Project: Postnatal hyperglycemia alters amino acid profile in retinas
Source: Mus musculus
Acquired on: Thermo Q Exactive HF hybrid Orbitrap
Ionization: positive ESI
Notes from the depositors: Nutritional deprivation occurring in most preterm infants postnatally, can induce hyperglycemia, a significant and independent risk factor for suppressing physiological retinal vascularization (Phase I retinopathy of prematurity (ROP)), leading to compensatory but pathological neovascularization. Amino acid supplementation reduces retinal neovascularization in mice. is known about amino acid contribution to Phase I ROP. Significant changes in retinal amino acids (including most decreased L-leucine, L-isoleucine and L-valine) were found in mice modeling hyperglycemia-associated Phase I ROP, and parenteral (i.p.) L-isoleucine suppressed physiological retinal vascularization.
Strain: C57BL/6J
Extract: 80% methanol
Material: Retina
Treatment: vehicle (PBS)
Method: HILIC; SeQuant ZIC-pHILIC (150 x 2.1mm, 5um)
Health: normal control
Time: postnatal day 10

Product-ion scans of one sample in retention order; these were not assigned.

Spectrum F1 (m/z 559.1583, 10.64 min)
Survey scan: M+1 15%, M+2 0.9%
212.0951 100%
559.1576 18%
72.0815 6%
123.0114 5%
216.2292 5%
58.0659 4%
90.0918 3%

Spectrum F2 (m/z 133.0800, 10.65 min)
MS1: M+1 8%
91.0588 100%
133.0810 79%
90.0556 63%
87.0641 20%
69.0536 9%
86.0606 4%
88.0594 4%
115.0701 3%
116.0540 3%
57.0760 2%
91.9630 2%

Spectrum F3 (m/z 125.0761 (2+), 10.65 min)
78.0678 100%
60.0573 76%
107.0656 24%
84.0449 8%
100.5287 7%
88.3587 7%
58.0318 6%
53.7132 6%
121.0854 6%
115.4068 6%
58.2576 5%
56.1268 5%
61.0741 5%
136.3770 5%

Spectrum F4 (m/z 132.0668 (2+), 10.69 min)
90.0556 100%
86.0607 10%
68.0501 4%
87.0559 4%

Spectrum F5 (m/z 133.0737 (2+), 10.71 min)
91.0588 100%
90.0555 54%
87.0641 10%
69.0535 5%
88.0592 4%
115.0701 3%
86.0607 2%

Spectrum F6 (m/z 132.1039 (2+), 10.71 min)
90.0556 100%
86.0607 8%
87.0559 4%
68.0503 3%
114.0665 2%

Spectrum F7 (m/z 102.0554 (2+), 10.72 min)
56.0502 100%
102.0556 10%
84.0450 5%
57.0345 2%

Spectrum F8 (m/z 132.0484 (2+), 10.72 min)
90.0555 100%
86.0607 7%
87.0559 4%
68.0502 3%
114.0664 2%

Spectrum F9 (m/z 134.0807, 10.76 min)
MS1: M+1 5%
92.0598 100%
134.0815 68%
91.0588 9%
86.0604 5%
68.0502 4%
91.0528 3%
55.0707 2%
62.9930 2%

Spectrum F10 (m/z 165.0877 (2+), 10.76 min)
118.0794 100%
165.0881 35%
89.0684 17%
100.0562 11%
102.0718 6%
60.0573 5%
88.0608 5%
87.0527 2%

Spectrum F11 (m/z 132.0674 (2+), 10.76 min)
90.0555 100%
86.0607 5%
87.0559 4%
68.0502 3%
114.0663 2%

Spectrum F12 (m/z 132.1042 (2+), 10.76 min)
90.0555 100%
86.0607 5%
87.0560 3%
114.0666 3%
68.0503 2%

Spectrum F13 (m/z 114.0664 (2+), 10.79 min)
114.0666 100%
86.0717 15%
68.0503 11%
72.0452 3%
75.2251 3%
78.3954 3%
56.5503 2%
81.7599 2%
79.0552 2%
59.5960 2%
63.3120 2%

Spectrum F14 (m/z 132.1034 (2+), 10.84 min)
90.0555 100%
87.0560 3%
114.0666 2%

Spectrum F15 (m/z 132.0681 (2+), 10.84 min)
90.0555 100%
87.0559 4%
114.0666 3%

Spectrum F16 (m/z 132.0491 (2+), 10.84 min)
90.0555 100%
87.0559 4%
114.0665 2%

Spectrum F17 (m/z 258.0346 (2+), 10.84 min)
104.1074 100%
86.0970 14%
125.0000 13%
60.0815 9%
98.9846 8%
71.0737 6%
184.0734 4%

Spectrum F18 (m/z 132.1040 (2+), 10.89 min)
90.0555 100%
87.0559 3%
114.0667 2%

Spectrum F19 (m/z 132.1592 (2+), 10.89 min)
90.0555 100%
87.0558 4%

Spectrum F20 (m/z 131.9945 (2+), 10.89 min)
90.0555 100%
87.0560 4%
114.0664 2%

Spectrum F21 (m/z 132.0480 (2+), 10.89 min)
90.0555 100%
87.0559 4%
114.0664 2%

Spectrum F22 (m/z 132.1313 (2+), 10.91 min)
90.0555 100%
87.0559 4%
114.0664 2%

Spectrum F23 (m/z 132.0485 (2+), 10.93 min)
90.0555 100%
87.0558 4%
114.0667 3%

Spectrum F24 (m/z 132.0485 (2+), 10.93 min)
90.0555 100%
87.0560 3%
114.0666 2%

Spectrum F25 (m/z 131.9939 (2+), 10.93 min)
90.0555 100%
87.0559 4%
114.0665 2%

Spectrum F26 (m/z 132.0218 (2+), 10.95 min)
90.0555 100%
87.0559 3%
114.0665 2%

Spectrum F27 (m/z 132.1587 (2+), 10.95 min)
90.0556 100%
87.0559 4%
114.0666 3%

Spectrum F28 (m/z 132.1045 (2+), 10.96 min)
90.0555 100%
87.0560 4%
114.0668 2%

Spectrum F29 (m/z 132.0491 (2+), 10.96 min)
90.0555 100%
87.0559 4%
114.0667 2%

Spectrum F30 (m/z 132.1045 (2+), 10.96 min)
90.0555 100%
87.0560 4%
114.0665 2%
